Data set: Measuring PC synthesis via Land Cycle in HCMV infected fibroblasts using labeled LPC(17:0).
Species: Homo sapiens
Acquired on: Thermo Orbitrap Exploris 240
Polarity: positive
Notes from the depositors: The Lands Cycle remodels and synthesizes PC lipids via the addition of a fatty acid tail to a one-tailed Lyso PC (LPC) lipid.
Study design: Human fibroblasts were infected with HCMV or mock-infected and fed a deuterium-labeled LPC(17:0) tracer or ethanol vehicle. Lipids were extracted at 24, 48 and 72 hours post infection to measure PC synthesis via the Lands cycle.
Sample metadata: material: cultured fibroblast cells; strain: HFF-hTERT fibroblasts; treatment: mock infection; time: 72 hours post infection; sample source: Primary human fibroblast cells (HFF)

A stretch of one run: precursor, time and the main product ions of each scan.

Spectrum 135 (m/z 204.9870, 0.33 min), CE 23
[88.978,165]
[108.090,131]
[120.069,133]
[176.992,166]
[202.089,237]
[204.987,999]

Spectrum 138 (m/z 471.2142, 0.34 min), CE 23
[56.047,166]
[62.906,143]
[68.878,157]
[128.975,159]
[353.317,150]
[454.677,155]
[464.440,163]
[471.216,999]

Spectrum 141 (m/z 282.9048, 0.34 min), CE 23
[67.006,572]
[119.984,574]
[143.954,525]
[162.073,540]
[198.036,512]
[202.089,999]
[242.808,628]

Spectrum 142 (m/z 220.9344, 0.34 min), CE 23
[50.658,254]
[58.455,243]
[63.803,223]
[67.240,244]
[68.174,228]
[79.475,261]
[90.977,999]
[200.720,337]

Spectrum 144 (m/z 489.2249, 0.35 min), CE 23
[58.973,46]
[59.027,44]
[59.928,52]
[93.891,54]
[102.030,47]
[220.109,46]
[236.216,45]
[442.387,54]
[489.226,999]

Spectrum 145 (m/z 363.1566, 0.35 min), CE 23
[153.032,115]
[179.827,118]
[202.090,263]
[228.966,195]
[363.156,999]

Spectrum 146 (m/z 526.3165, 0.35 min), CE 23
[77.951,857]
[145.817,962]
[272.048,882]
[280.793,999]
[518.993,976]

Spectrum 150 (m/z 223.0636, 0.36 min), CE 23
[72.066,145]
[223.063,999]

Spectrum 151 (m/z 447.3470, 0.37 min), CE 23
[81.070,469]
[202.089,999]
[262.027,565]
[391.748,536]
[398.491,478]

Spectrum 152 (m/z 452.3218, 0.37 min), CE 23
[78.912,569]
[87.079,544]
[88.978,584]
[202.090,999]
[300.817,576]

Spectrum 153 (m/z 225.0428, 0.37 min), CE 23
[83.105,338]
[225.043,999]

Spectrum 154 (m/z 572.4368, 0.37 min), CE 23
[83.118,759]
[125.874,603]
[202.089,999]
[211.067,698]

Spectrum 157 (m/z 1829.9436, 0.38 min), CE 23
[630.474,751]
[1016.908,773]
[1271.499,999]
[1755.860,802]

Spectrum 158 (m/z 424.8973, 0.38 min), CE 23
[78.035,490]
[120.079,614]
[185.849,540]
[202.090,999]
[294.312,469]
[357.868,542]

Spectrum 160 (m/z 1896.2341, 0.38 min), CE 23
[201.008,795]
[204.611,835]
[249.969,999]
[255.246,805]
[269.446,876]
[310.424,876]
[556.573,720]
[1750.534,860]

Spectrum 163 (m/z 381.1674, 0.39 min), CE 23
[57.029,44]
[60.895,47]
[103.030,49]
[131.995,47]
[228.962,54]
[232.934,49]
[260.200,43]
[376.165,46]
[381.167,999]

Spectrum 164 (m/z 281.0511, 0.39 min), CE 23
[62.861,243]
[65.619,224]
[75.517,242]
[76.238,250]
[79.790,254]
[80.637,294]
[138.918,257]
[145.547,254]
[155.630,248]
[281.052,999]

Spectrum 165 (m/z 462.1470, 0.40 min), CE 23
[71.029,202]
[82.906,215]
[123.966,268]
[202.090,408]
[213.907,198]
[228.967,999]
[239.887,216]
[360.855,219]
[381.301,233]
[384.945,204]

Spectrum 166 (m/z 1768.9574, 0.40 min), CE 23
[190.029,801]
[214.222,785]
[220.044,751]
[280.563,947]
[526.277,999]
[996.176,972]

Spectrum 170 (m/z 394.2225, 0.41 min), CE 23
[107.030,682]
[141.174,717]
[201.070,732]
[228.966,779]
[289.334,999]

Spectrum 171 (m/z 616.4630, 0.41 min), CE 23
[150.130,709]
[228.966,999]
[321.912,788]
[372.886,694]
[397.433,584]
[425.082,565]
[609.628,787]

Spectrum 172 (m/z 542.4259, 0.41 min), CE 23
[202.089,999]
[227.870,619]
[260.159,519]
[352.664,634]
[405.014,647]
[517.813,640]
[525.400,704]

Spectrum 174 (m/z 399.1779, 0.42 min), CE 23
[70.882,25]
[111.129,20]
[133.162,26]
[170.046,22]
[285.906,26]
[361.936,26]
[381.968,24]
[382.072,21]
[399.178,999]

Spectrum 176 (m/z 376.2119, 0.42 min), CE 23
[83.865,577]
[88.978,999]
[202.089,864]
[219.823,593]
[294.039,516]
[305.280,549]

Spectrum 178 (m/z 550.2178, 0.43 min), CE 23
[62.833,805]
[64.078,767]
[76.113,780]
[78.433,868]
[82.678,718]
[120.297,999]
[126.303,809]
[243.385,779]
[328.020,788]

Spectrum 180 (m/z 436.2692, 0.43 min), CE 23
[64.012,764]
[151.881,909]
[228.964,898]
[281.030,881]
[378.210,860]
[403.417,877]
[412.926,999]
[419.209,905]

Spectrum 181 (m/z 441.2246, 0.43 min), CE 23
[52.004,27]
[92.028,27]
[100.997,30]
[228.965,55]
[281.942,29]
[441.224,999]

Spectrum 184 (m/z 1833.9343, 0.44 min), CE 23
[158.346,616]
[164.285,794]
[168.812,690]
[188.465,674]
[290.234,776]
[521.314,885]
[624.396,999]
[1165.658,972]
[1623.510,826]

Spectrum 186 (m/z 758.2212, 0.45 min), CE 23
[88.978,67]
[92.044,43]
[149.045,63]
[167.056,97]
[202.994,53]
[221.085,201]
[225.043,92]
[228.969,62]
[239.096,244]
[281.051,514]
[295.103,87]
[299.062,999]
[341.017,95]
[355.069,421]
[359.028,332]
[415.036,467]
[429.089,679]
[503.106,554]
[563.067,58]
[586.422,49]
[587.679,47]
[612.182,53]

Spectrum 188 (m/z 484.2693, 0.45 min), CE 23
[75.103,304]
[81.081,291]
[91.054,300]
[127.162,306]
[255.104,319]
[292.935,335]
[469.702,322]
[484.275,999]

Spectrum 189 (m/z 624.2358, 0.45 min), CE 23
[70.904,429]
[160.923,484]
[202.089,999]
[329.991,554]
[401.416,517]
[458.972,481]
[617.120,477]

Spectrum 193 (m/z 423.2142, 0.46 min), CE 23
[70.948,50]
[73.971,69]
[88.978,60]
[90.942,43]
[98.047,50]
[103.931,44]
[228.962,61]
[352.305,52]
[423.214,999]

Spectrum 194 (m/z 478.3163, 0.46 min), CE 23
[64.977,761]
[71.949,972]
[107.930,779]
[117.955,902]
[181.870,999]
[298.082,837]

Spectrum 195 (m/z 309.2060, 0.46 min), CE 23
[66.937,355]
[228.962,999]
[240.926,337]
[309.204,357]

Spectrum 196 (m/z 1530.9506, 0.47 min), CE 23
[202.089,999]
[267.104,479]
[283.753,517]
[552.776,503]

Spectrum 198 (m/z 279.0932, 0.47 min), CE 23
[58.903,50]
[72.105,47]
[140.912,56]
[238.201,49]
[279.093,999]

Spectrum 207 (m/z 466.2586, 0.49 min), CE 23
[83.987,564]
[167.820,474]
[173.138,432]
[185.174,528]
[202.089,999]
[352.918,462]

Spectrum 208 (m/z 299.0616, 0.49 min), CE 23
[58.052,150]
[202.078,999]
[299.061,225]

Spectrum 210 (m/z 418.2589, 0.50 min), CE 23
[81.044,222]
[101.873,218]
[202.078,999]
[203.082,207]

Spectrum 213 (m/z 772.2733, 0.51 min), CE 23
[107.967,189]
[128.983,170]
[202.078,999]
[255.261,180]
[466.115,152]
[545.806,172]
[647.354,162]
[679.491,188]
